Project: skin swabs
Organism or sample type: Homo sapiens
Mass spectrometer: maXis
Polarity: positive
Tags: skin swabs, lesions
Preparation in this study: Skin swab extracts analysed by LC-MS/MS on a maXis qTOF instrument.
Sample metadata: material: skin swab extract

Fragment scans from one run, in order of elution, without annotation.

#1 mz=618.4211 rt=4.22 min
m/z 89.0578/56.27; 133.0833/67.82; 145.0864/38.69; 148.1052/90.96; 149.0226/40.21; 150.0268/43.21; 175.1012/69.83; 207.9178/41.71; 221.1316/100.00; 250.9743/51.27; 286.1388/38.69; 297.1540/38.20; 307.2083/40.70; 317.1338/42.20; 317.1972/42.20; 355.2058/62.32; 402.1148/47.24; 425.0988/37.19; 440.1957/53.77; 459.0496/51.76; 501.9164/41.19; 535.1121/65.31; 577.0917/36.67; 581.3822/36.67; 601.4194/80.88; 606.2939/59.79; 615.3016/42.72; 616.4235/44.73

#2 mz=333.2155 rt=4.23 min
m/z 111.0462/15.45; 129.0565/13.90; 130.0534/12.59; 147.0794/14.12; 147.1040/18.32; 148.0643/17.44; 161.0980/22.96; 170.1220/16.11; 171.1414/14.79; 193.0868/17.22; 195.0933/23.40; 211.1279/25.17; 214.1648/16.11; 229.1426/38.40; 230.1406/14.12; 233.1518/15.67; 239.1096/15.01; 257.1352/16.11; 269.1574/23.40; 270.1950/17.44; 275.1188/19.20; 287.2000/38.18; 290.9047/27.15; 307.2379/21.85; 315.2152/100.00; 316.2271/21.63; 317.1908/16.77; 333.2126/54.30

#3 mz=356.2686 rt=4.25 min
m/z 103.0387/50.00; 119.0513/86.17; 121.0979/29.79; 123.1211/86.17; 167.1022/75.50; 172.1678/85.08; 199.1311/55.29; 206.1360/60.62; 211.1280/72.33; 233.9125/32.98; 248.1221/98.96; 267.1309/45.75; 267.9602/91.50; 269.1408/73.37; 277.1756/71.25; 283.1684/74.46; 298.1870/100.00; 304.1975/65.96; 310.2275/39.35; 313.9073/84.04; 320.1768/38.29; 339.2155/76.58; 340.1623/59.58

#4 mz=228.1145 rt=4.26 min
m/z 131.0843/5.11; 151.0789/3.98; 163.9632/13.64; 175.1497/16.66; 193.1635/32.20; 211.1292/19.32; 212.2357/12.88; 215.1260/17.61; 215.1575/3.79; 216.0938/20.08; 228.1164/100.00

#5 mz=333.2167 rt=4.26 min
m/z 149.0273/72.10; 149.1031/51.70; 171.1048/85.69; 173.1289/68.71; 177.0498/32.64; 182.1525/53.73; 188.1684/56.46; 217.0825/69.37; 217.1848/46.94; 223.1426/46.24; 229.1943/58.49; 231.2192/72.77; 233.0526/52.36; 237.1044/43.51; 243.1377/53.73; 247.1287/57.79; 253.1862/39.45; 259.2024/41.48; 274.1224/42.84; 277.1866/52.36; 286.1895/57.12; 287.2039/97.94; 299.1985/37.42; 314.0186/43.51; 315.1986/36.72; 315.2463/47.60; 317.1780/100.00; 331.1905/30.61

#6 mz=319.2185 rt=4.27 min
m/z 83.0854/9.88; 107.0834/9.59; 113.0984/12.82; 151.1445/9.31; 173.1158/8.93; 177.1271/9.50; 177.1638/9.59; 193.1190/30.49; 201.1640/17.10; 203.1784/100.00; 204.1772/18.52; 215.1769/11.40; 219.1308/11.01; 245.2301/9.97; 255.2085/28.59; 256.2080/9.88; 257.0948/10.07; 263.1682/13.29; 273.1711/18.04; 273.2190/91.28; 274.2286/22.13; 277.1811/37.99; 278.1801/13.39; 283.2060/11.59; 285.1730/11.96; 301.2135/70.46; 302.2153/12.35; 317.1869/11.21

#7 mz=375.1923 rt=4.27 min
m/z 111.0479/12.50; 119.1028/10.08; 129.0520/15.94; 130.0608/12.62; 141.0885/9.56; 147.0641/12.88; 148.0656/6.38; 191.1287/9.82; 197.0223/6.63; 211.1368/16.83; 229.1086/10.71; 229.1445/100.00; 230.1421/7.91; 249.1720/15.43; 255.2087/9.69; 265.1732/7.27; 293.1758/7.01; 311.1994/7.40; 313.2144/5.36; 333.2006/6.88; 339.1485/11.61; 339.1935/5.48; 340.1874/7.65; 355.2594/7.14; 356.2688/8.54; 357.1898/40.43; 359.2061/8.67; 373.1703/5.36

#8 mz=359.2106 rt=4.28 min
m/z 111.0446/16.50; 148.0402/22.85; 148.0700/26.03; 159.0809/17.14; 168.1438/20.95; 201.1347/25.07; 203.1766/19.99; 209.1587/27.61; 211.0645/15.87; 213.0873/21.27; 231.1685/21.58; 239.0390/15.87; 253.0659/15.55; 257.1454/16.82; 273.2181/31.11; 277.1759/17.77; 285.1396/18.41; 301.2150/100.00; 305.1715/15.24; 318.2050/25.07; 319.2238/83.17; 320.2374/26.65; 323.1051/16.82; 325.2065/20.31; 331.1870/17.46; 341.2047/97.10; 342.2077/21.27; 357.2504/21.58

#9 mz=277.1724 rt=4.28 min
m/z 83.0478/15.33; 107.0484/12.24; 109.0640/33.49; 113.0930/11.36; 121.0377/9.59; 121.1003/9.59; 122.0709/12.68; 122.1108/11.79; 123.0794/59.01; 124.0849/12.84; 133.1008/9.29; 135.0791/11.36; 135.1154/9.29; 137.0928/10.92; 139.1121/17.99; 140.1183/12.68; 161.1323/30.98; 167.1013/10.92; 171.1351/9.15; 173.1443/11.95; 191.0806/14.16; 213.1623/33.78; 227.1400/13.56; 231.1746/100.00; 232.1783/24.19; 241.1342/13.56; 259.1558/11.79; 260.1697/13.87

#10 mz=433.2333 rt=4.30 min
m/z 89.0576/14.07; 95.0840/15.45; 131.0666/12.96; 133.0828/13.66; 143.1078/12.41; 147.1075/15.72; 171.0987/11.17; 177.1141/10.07; 188.1314/12.70; 189.1137/8.97; 193.0479/11.45; 206.1332/9.66; 227.1302/36.43; 228.1233/17.65; 229.1228/22.20; 231.1176/10.07; 245.1394/100.00; 293.1881/14.89; 386.2953/13.24; 397.2173/12.41; 398.2310/18.48; 400.2577/10.21; 407.3044/11.45; 415.1726/11.45; 415.2367/35.18; 428.1693/10.35; 431.2639/16.42; 431.3218/14.48

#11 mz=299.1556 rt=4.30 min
m/z 93.0659/43.62; 97.0597/44.31; 133.0837/71.81; 135.0791/65.13; 141.0907/67.82; 147.1139/8.05; 153.0900/74.49; 168.0934/65.13; 173.1330/55.04; 237.1826/38.26; 253.1984/41.63; 257.2455/62.45; 263.1169/57.03; 280.1835/29.53; 283.1993/48.33; 297.1674/100.00; 297.2030/43.62; 297.2634/69.13

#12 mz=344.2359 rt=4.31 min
m/z 99.0823/22.43; 103.0898/59.20; 113.0607/35.43; 138.0982/28.70; 150.0860/17.50; 188.1269/49.33; 191.0679/34.10; 201.1235/31.83; 209.1542/41.27; 227.1593/34.53; 229.0793/29.15; 245.1582/14.35; 251.2113/33.20; 254.1826/26.92; 269.2059/26.02; 279.1884/41.27; 283.1896/32.73; 289.1768/31.83; 301.1546/13.46; 303.1489/35.90; 308.2189/85.66; 326.2294/31.83; 327.1960/30.06; 327.2299/22.43; 328.2524/17.50; 337.8872/21.98; 342.1236/30.96; 342.3393/100.00

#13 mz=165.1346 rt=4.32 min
m/z 82.0644/26.54; 95.0844/11.61; 96.0827/36.79; 111.1180/73.44; 112.1200/19.46; 121.0994/8.00; 125.9903/14.17; 138.0502/5.88; 138.1268/100.00; 139.1317/15.99; 143.9949/10.41

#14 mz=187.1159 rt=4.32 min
m/z 117.0715/46.27; 163.1163/100.00; 164.1098/9.69; 164.9487/27.31; 169.1172/38.78; 170.1199/33.03; 182.1266/20.26

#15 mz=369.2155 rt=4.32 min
m/z 94.0613/27.80; 147.1015/35.38; 163.0710/24.18; 169.1230/58.83; 177.0889/24.18; 183.0974/22.75; 195.1749/30.67; 199.1281/27.06; 208.0998/28.52; 215.1419/25.63; 227.1259/25.27; 254.1747/28.88; 259.2037/22.38; 262.1496/34.66; 267.1928/29.95; 275.1965/26.34; 287.2144/30.67; 288.1989/52.33; 295.1758/29.24; 303.1867/29.60; 316.1973/45.85; 331.1852/22.75; 332.2117/23.82; 333.2033/27.80; 349.2006/100.00; 349.2414/26.70; 367.1994/28.52; 367.2480/69.69

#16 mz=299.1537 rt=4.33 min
m/z 127.0705/24.61; 136.0720/35.16; 145.1039/31.64; 151.1095/33.59; 170.1066/32.42; 181.0862/24.61; 194.1033/41.41; 197.1377/35.55; 199.1626/21.09; 204.1089/29.30; 209.1359/28.91; 211.1354/32.42; 233.1546/25.00; 237.1616/44.53; 244.0823/29.69; 253.2036/22.66; 255.1342/25.78; 256.1111/37.11; 256.2359/31.64; 257.2501/53.12; 262.1918/25.00; 265.1072/33.59; 279.0858/20.70; 279.2318/24.22; 281.2169/31.64; 282.1566/34.38; 297.1882/100.00; 297.2924/31.64

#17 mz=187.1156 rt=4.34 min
m/z 95.0854/28.30; 101.0408/27.73; 102.0543/9.37; 119.9781/14.15; 123.1248/11.47; 151.0675/8.41; 163.1111/26.20; 163.9353/10.71; 171.0909/15.30; 187.1180/100.00

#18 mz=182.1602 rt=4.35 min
m/z 121.1004/24.46; 139.0388/33.11; 141.9578/100.00; 156.1385/17.98; 159.9677/5.40

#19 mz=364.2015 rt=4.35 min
m/z 113.0597/37.62; 131.0717/32.75; 136.1098/28.34; 157.1047/29.65; 159.1418/27.89; 173.0942/32.31; 173.1340/35.42; 184.1014/28.78; 204.1446/41.17; 211.1477/29.21; 212.1407/28.34; 213.1407/29.21; 215.1324/34.97; 223.1062/29.65; 227.1503/26.56; 231.1091/38.50; 246.9127/40.74; 255.1716/100.00; 257.1858/38.95; 271.1842/28.34; 291.1551/25.68; 301.1833/32.31; 316.1991/64.20; 320.2148/32.75; 329.2094/55.32; 334.2184/26.56; 343.1719/67.28; 347.2285/53.55

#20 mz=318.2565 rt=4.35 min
m/z 91.0569/30.73; 179.1097/20.91; 184.0789/5.88; 199.1673/100.00; 199.1918/25.81; 213.1847/24.83; 215.1015/30.38; 217.1121/25.48; 226.2111/27.12; 231.1754/45.75; 243.1696/20.91; 254.2082/20.58; 256.2404/29.73; 271.1864/23.52; 271.2100/26.14; 273.2196/21.24; 277.1786/10.78; 279.1931/34.62; 285.1074/16.01; 291.2255/23.20; 295.8867/26.47; 299.1614/18.29; 300.1999/20.26; 301.0938/14.70; 301.2103/48.68

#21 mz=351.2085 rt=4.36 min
m/z 147.1207/48.29; 159.0991/40.68; 169.1002/44.83; 201.1302/49.66; 201.1609/63.45; 205.1011/46.21; 222.1568/46.21; 228.0933/52.41; 234.0768/69.68; 241.0976/51.74; 241.1841/37.26; 242.1957/38.63; 246.1582/45.51; 249.1674/46.21; 265.1443/38.63; 269.1865/100.00; 281.1940/37.93; 287.2011/68.95; 296.0326/48.96; 303.1912/73.11; 306.2196/37.26; 309.1125/88.26; 312.2543/50.34; 315.1904/64.85; 318.1814/57.24; 332.1997/64.12; 333.2389/58.62; 336.1969/53.79

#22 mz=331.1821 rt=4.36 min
m/z 109.0700/4.12; 109.1007/4.77; 147.1238/4.96; 169.1055/5.00; 171.0815/7.53; 179.0804/4.30; 203.1059/100.00; 204.1060/12.96; 214.0965/4.16; 227.1411/15.53; 229.1138/9.63; 243.1405/4.35; 253.1713/5.15; 267.1745/10.15; 285.1819/13.80; 313.1827/7.81

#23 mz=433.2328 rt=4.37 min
m/z 97.0998/10.10; 125.0962/14.42; 145.0415/7.72; 147.1034/12.56; 191.1303/7.62; 204.1366/8.54; 215.1268/7.62; 227.1274/100.00; 228.1210/61.77; 228.2639/7.52; 245.1394/45.92; 246.1525/10.10; 253.8745/8.75; 269.2029/7.93; 287.1613/7.72; 293.8695/9.58; 307.9871/8.45; 340.6541/7.52; 354.1633/9.27; 397.2278/30.08; 398.2173/10.92; 413.2991/9.17; 415.2328/85.35; 415.2790/13.49; 416.2237/16.37; 422.1500/8.75; 424.2166/9.27; 431.2691/7.62

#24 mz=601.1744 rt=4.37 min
m/z 87.0484/15.59; 89.0597/100.00; 103.0712/20.50; 113.0767/18.39; 117.0913/28.03; 131.0692/31.70; 133.0847/54.65; 162.0837/15.77; 162.1116/17.51; 177.1067/42.40; 190.0966/27.14; 199.1275/23.12; 204.1218/18.04; 221.0869/15.42; 231.1572/15.24; 232.1291/21.01; 239.1499/16.47; 254.1437/20.66; 267.1556/15.42; 281.1118/16.64; 288.0427/16.12; 314.7896/19.80; 324.2092/17.86; 428.2148/17.34; 450.2696/16.99; 544.3362/18.56; 551.3030/17.86; 592.2961/15.77

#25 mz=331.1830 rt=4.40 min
m/z 128.0697/33.14; 149.0266/34.37; 150.0999/51.87; 169.1214/49.36; 185.0088/57.50; 187.1114/50.64; 193.0480/54.98; 203.1014/100.00; 215.1390/40.01; 219.1324/40.63; 221.0809/47.49; 224.0733/31.26; 249.1032/43.76; 251.1697/51.23; 257.1920/41.89; 267.1750/41.89; 273.1600/46.89; 277.2095/48.77; 278.8668/33.14; 286.0538/46.25; 293.2241/56.26; 295.1909/69.38; 303.2109/87.52; 311.1901/33.14; 311.8829/39.37; 314.2806/60.01; 315.1929/53.11; 329.1985/45.00

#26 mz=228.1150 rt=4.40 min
m/z 123.1227/100.00; 125.0592/65.54; 181.1615/60.24; 183.1385/45.69; 187.0132/47.03; 191.1405/35.10; 193.1203/45.02; 193.1625/42.39; 211.0934/21.85

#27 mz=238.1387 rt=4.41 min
m/z 95.0867/11.49; 150.1311/5.66; 178.1232/100.00; 179.1245/8.74; 180.1306/14.89

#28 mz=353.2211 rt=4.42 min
m/z 89.0562/34.54; 97.0995/40.71; 101.0584/43.29; 109.1013/24.73; 155.1188/46.90; 162.0596/44.32; 165.0468/43.81; 185.0649/40.71; 188.1264/42.26; 202.0215/31.96; 210.1700/54.62; 218.0251/42.26; 244.1718/30.92; 247.1647/44.32; 260.2099/38.64; 265.1469/41.74; 271.1474/30.41; 287.1851/49.46; 289.2135/25.76; 305.2291/29.38; 315.1890/44.84; 319.1888/27.31; 333.1880/59.78; 334.3238/38.64; 336.2242/45.35; 350.0225/25.25; 351.2096/100.00; 351.2521/29.38

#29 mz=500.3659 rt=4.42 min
m/z 107.0740/30.22; 117.0905/22.39; 133.0856/29.66; 143.1083/26.17; 147.1046/33.42; 175.1361/39.53; 176.1268/27.61; 177.1133/72.66; 194.0582/27.03; 197.0918/21.51; 210.1244/34.59; 228.1318/21.51; 233.1509/21.80; 233.1729/42.72; 251.1827/26.17; 274.1770/33.42; 281.1822/24.41; 319.1853/25.29; 349.0448/27.91; 368.2241/21.22; 382.2020/31.98; 384.2027/24.13; 448.1255/27.03; 465.2152/21.80; 483.3476/100.00; 484.3530/58.45; 485.3568/26.17; 500.3676/65.43

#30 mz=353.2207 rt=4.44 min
m/z 113.0951/69.83; 139.1476/72.92; 144.1043/75.03; 157.0989/84.39; 173.1285/100.00; 183.1242/87.48; 227.1548/73.98; 229.1542/78.13; 248.1523/73.98; 255.0459/56.26; 261.1702/32.30; 269.1517/55.20; 271.2091/51.05; 289.1926/66.67; 293.1752/65.65; 301.2123/70.82; 316.7820/32.30; 333.2045/37.52; 334.2886/35.41; 335.1844/58.33; 335.2813/17.70

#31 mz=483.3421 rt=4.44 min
m/z 89.0577/11.31; 117.0905/51.86; 119.0946/11.75; 123.0738/14.83; 133.0879/12.63; 159.1157/14.25; 175.1336/100.00; 191.0695/11.01; 193.0488/11.31; 209.0982/11.90; 217.1052/12.04; 224.1405/13.81; 229.1227/11.90; 237.0611/11.01; 244.0861/16.59; 255.1757/11.75; 285.1825/13.07; 291.2050/11.90; 319.2096/13.22; 367.2162/14.39; 441.1925/15.86; 468.3123/12.63; 480.7895/12.34; 480.9171/19.24; 481.2582/12.78; 481.3356/12.19; 481.4029/17.03; 483.3478/11.16

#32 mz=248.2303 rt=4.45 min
m/z 156.1794/71.17; 160.0523/58.45; 162.1292/80.46; 188.1334/86.43; 194.9944/50.85; 204.1267/81.34; 210.1012/62.69; 213.1470/62.69; 229.1200/100.00; 231.1297/44.91

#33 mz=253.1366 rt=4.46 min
m/z 159.1157/33.33; 161.1294/56.40; 162.1306/10.25; 163.1476/11.32; 173.1311/9.61; 175.0722/14.95; 189.1304/32.06; 191.1752/16.88; 196.1203/16.66; 207.1393/32.91; 211.1263/14.53; 219.1358/11.75; 234.2272/17.94; 235.1354/100.00; 235.2054/14.95; 236.1399/25.00

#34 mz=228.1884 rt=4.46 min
m/z 95.0967/100.00; 96.9701/98.95; 100.9933/95.90; 109.0939/68.35; 139.0723/47.95; 143.9548/53.05; 163.1451/78.55; 176.1518/71.40; 193.1928/88.75; 211.1682/67.35; 226.1045/59.20

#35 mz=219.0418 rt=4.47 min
m/z 103.0809/83.86; 105.0416/56.43; 132.0075/53.19; 141.0010/100.00; 185.1516/18.55; 201.1688/50.00

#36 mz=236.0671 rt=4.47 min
m/z 133.1046/54.87; 136.1090/87.23; 160.9879/68.62; 180.9955/21.56; 194.1219/89.20; 219.0377/100.00; 220.0530/77.41

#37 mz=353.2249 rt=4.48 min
m/z 103.0745/10.71; 105.0664/11.24; 107.0831/12.56; 132.0895/13.62; 161.1444/19.97; 162.1359/11.64; 171.0619/10.19; 173.1293/9.92; 175.1427/9.79; 235.1272/9.52; 243.2139/15.48; 243.2425/9.66; 257.1830/9.92; 269.1910/13.62; 287.1704/14.69; 287.2034/25.39; 289.2170/31.74; 299.2026/15.73; 315.1539/10.31; 317.1779/22.35; 317.2243/15.34; 317.2937/9.79; 318.9891/13.89; 333.2114/10.71; 335.2219/25.27; 336.1642/16.00; 351.2121/19.97; 353.2275/100.00

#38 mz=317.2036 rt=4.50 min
m/z 109.0982/41.50; 112.0856/22.85; 123.1144/63.78; 145.0972/20.35; 153.0892/24.79; 155.0803/36.22; 174.0366/22.85; 175.1133/49.88; 179.1077/32.04; 191.1066/19.77; 197.1365/21.46; 198.1343/21.73; 201.1461/23.68; 215.1465/30.36; 225.1535/27.03; 233.1145/43.18; 243.2028/36.49; 244.2153/42.34; 250.9069/20.90; 253.1961/73.81; 255.2129/25.63; 257.1506/20.06; 271.2008/100.00; 277.1421/24.79; 289.2200/23.68; 299.1957/75.20; 300.2029/45.41; 301.2341/26.74

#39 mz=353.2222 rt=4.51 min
m/z 111.0844/16.28; 121.0994/12.54; 135.1170/9.00; 159.1167/15.37; 161.1306/20.23; 173.1346/11.12; 175.1451/12.63; 185.1344/13.15; 187.1462/11.02; 207.1382/27.39; 219.1332/10.82; 243.2110/61.47; 247.1760/20.63; 259.1395/13.34; 261.2213/59.96; 262.2208/9.00; 271.2062/39.23; 272.2139/15.98; 287.2015/14.45; 289.2155/78.27; 290.2224/17.40; 307.2262/81.49; 308.2314/21.84; 317.2118/14.76; 335.2216/100.00; 336.2285/14.97; 351.2203/22.64; 353.2271/64.11

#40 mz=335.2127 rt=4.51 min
m/z 145.1001/20.26; 149.1309/12.27; 163.1063/21.54; 173.1353/17.27; 183.1298/14.98; 187.1059/12.84; 187.1546/12.70; 201.1610/18.69; 205.1650/12.13; 220.0862/14.41; 243.2104/100.00; 244.2196/13.98; 253.1946/19.25; 261.2194/36.65; 269.1999/14.12; 271.2050/44.64; 272.2019/13.55; 273.1871/12.84; 277.0992/16.98; 277.1476/17.27; 289.1681/13.13; 289.2213/49.37; 290.2223/28.82; 291.1961/14.41; 307.2303/40.51; 317.2145/58.65; 318.2226/16.70; 319.1861/15.13

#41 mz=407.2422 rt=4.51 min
m/z 85.0662/6.54; 89.0579/7.81; 101.0617/8.69; 113.0319/9.08; 121.0973/10.84; 139.0482/29.39; 148.1110/7.71; 177.1064/11.72; 195.1178/5.66; 196.0714/8.59; 207.1197/9.86; 226.1147/4.30; 230.1852/8.79; 254.2115/5.96; 257.2367/4.59; 282.2475/9.18; 317.1133/5.66; 317.2030/6.74; 346.2020/7.23; 350.2043/5.47; 351.0235/6.25; 360.2465/4.10; 387.1940/5.08; 388.3118/4.69; 395.2680/5.76; 405.2952/6.15; 405.4011/8.69; 407.2481/100.00

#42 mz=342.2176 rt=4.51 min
m/z 123.1132/84.64; 137.0682/86.55; 151.1126/51.93; 169.1049/45.21; 173.9854/12.50; 177.1281/65.41; 189.1311/47.11; 199.0780/61.55; 214.0710/55.77; 216.8068/50.95; 221.0758/52.89; 251.2011/53.84; 267.1278/47.11; 268.1993/56.75; 291.1199/23.08; 295.1518/25.00; 305.2469/71.13; 307.1842/33.66; 309.2070/55.77; 310.0790/91.34; 315.2406/100.00; 323.2315/55.77; 326.2298/100.00; 326.7174/30.77; 331.2202/75.00; 340.1743/87.53; 340.3202/84.64

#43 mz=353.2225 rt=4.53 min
m/z 99.0810/5.80; 135.1146/4.86; 159.1164/9.38; 160.1219/5.47; 161.1289/7.92; 165.1340/9.43; 167.1035/4.91; 173.1302/9.43; 203.1786/8.65; 243.2100/60.45; 244.2108/21.42; 249.1834/4.91; 261.2171/48.10; 262.2122/6.14; 271.2080/27.34; 273.2238/5.13; 287.2012/8.87; 289.2154/94.09; 290.2118/13.89; 291.1857/5.69; 301.1740/5.47; 307.2268/43.75; 308.1609/5.64; 308.2241/12.50; 317.2106/6.30; 335.2190/100.00; 336.2222/25.34; 351.2128/5.91

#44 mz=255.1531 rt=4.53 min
m/z 92.9660/8.24; 97.0681/16.16; 137.1031/26.00; 139.0853/6.66; 159.1194/10.30; 167.1410/8.87; 177.1284/15.05; 191.1422/24.72; 193.1613/14.10; 195.1387/100.00; 196.1433/32.32; 209.1096/9.35; 210.1489/13.00; 219.1230/10.30; 221.1499/8.24; 226.1459/10.14; 237.1498/14.73; 239.0113/11.25; 239.0484/9.51; 253.0641/12.04

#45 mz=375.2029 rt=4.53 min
m/z 138.1135/66.16; 161.1066/59.71; 161.1328/28.24; 170.9993/66.16; 181.1224/58.08; 222.1467/66.16; 223.0902/65.35; 233.1501/72.61; 254.1799/50.00; 289.1495/67.75; 299.1146/41.96; 311.0967/33.08; 312.1826/66.98; 317.2465/68.57; 329.1238/29.04; 337.9767/21.78; 339.1884/70.98; 340.1905/19.36; 340.2665/46.78; 355.2768/44.37; 355.7016/69.39; 356.1126/40.33; 358.2040/45.18; 360.2068/35.49; 373.1575/100.00; 373.2180/43.55; 373.2458/37.10; 373.3006/38.71

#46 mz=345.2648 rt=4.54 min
m/z 226.2155/100.00; 227.2195/12.40

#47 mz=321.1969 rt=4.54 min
m/z 91.0544/37.40; 109.1073/23.28; 145.1051/44.29; 151.1224/30.92; 154.0923/37.01; 159.0404/37.01; 159.1240/22.89; 161.1379/44.67; 193.1136/21.00; 208.1238/24.04; 212.2466/42.76; 215.1168/44.29; 228.2338/47.32; 233.1551/33.98; 240.1844/33.60; 253.1474/26.72; 257.1876/100.00; 258.1862/21.00; 259.2003/35.13; 267.1959/25.96; 274.2399/25.96; 275.2043/43.52; 281.0755/26.72; 302.1996/26.72; 303.2009/22.53; 303.2264/46.55; 304.1825/26.72; 319.2216/27.11

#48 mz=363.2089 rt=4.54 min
m/z 141.0915/4.28; 173.0607/5.56; 174.0692/7.20; 197.1218/7.02; 199.0963/4.19; 227.1244/5.29; 227.1618/8.11; 245.1120/4.47; 255.2081/7.11; 281.1918/6.65; 283.1713/4.74; 286.1617/11.85; 301.2041/7.20; 316.0126/5.29; 319.2007/4.92; 321.0504/7.02; 326.1418/10.39; 327.0596/5.47; 332.3561/1.64; 341.0885/6.74; 345.2441/5.20; 361.1537/5.93; 361.1942/10.12; 361.2356/1.82; 361.3103/3.28; 363.2104/100.00

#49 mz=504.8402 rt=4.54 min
m/z 133.0846/67.68; 161.1227/45.85; 163.0594/37.55; 166.0932/54.59; 173.0383/35.82; 173.0870/46.29; 177.1142/66.36; 185.0882/31.88; 189.0311/31.01; 189.0449/29.69; 193.0544/97.36; 205.1379/38.43; 228.1200/41.48; 229.1565/36.67; 249.1749/57.23; 260.2155/34.50; 268.2344/37.55; 271.2046/33.18; 288.2797/31.88; 315.1941/34.94; 322.8579/37.99; 347.0745/37.11; 397.1920/31.01; 447.1852/30.13; 464.3750/30.57; 480.1232/30.13; 502.3365/58.50; 503.3207/100.00

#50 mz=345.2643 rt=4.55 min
m/z 189.0635/4.82; 226.2155/100.00; 227.2190/14.28; 255.1332/4.12; 326.1889/5.56; 326.3083/4.43

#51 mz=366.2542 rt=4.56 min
m/z 112.0735/36.89; 115.0767/33.78; 158.0732/21.71; 159.1153/28.62; 175.1496/23.43; 184.2070/16.89; 187.0772/25.17; 208.2062/34.11; 225.0084/29.29; 229.1977/27.58; 231.1390/35.51; 236.9584/25.84; 239.1267/25.17; 241.2069/23.43; 249.1694/23.43; 275.2046/20.34; 287.2003/31.36; 290.9471/20.68; 301.1824/17.92; 303.1868/32.74; 307.1931/28.95; 321.2030/54.82; 323.1994/26.54; 348.2552/100.00; 349.2212/16.54; 350.0753/26.21; 364.2713/17.24; 364.3195/38.60
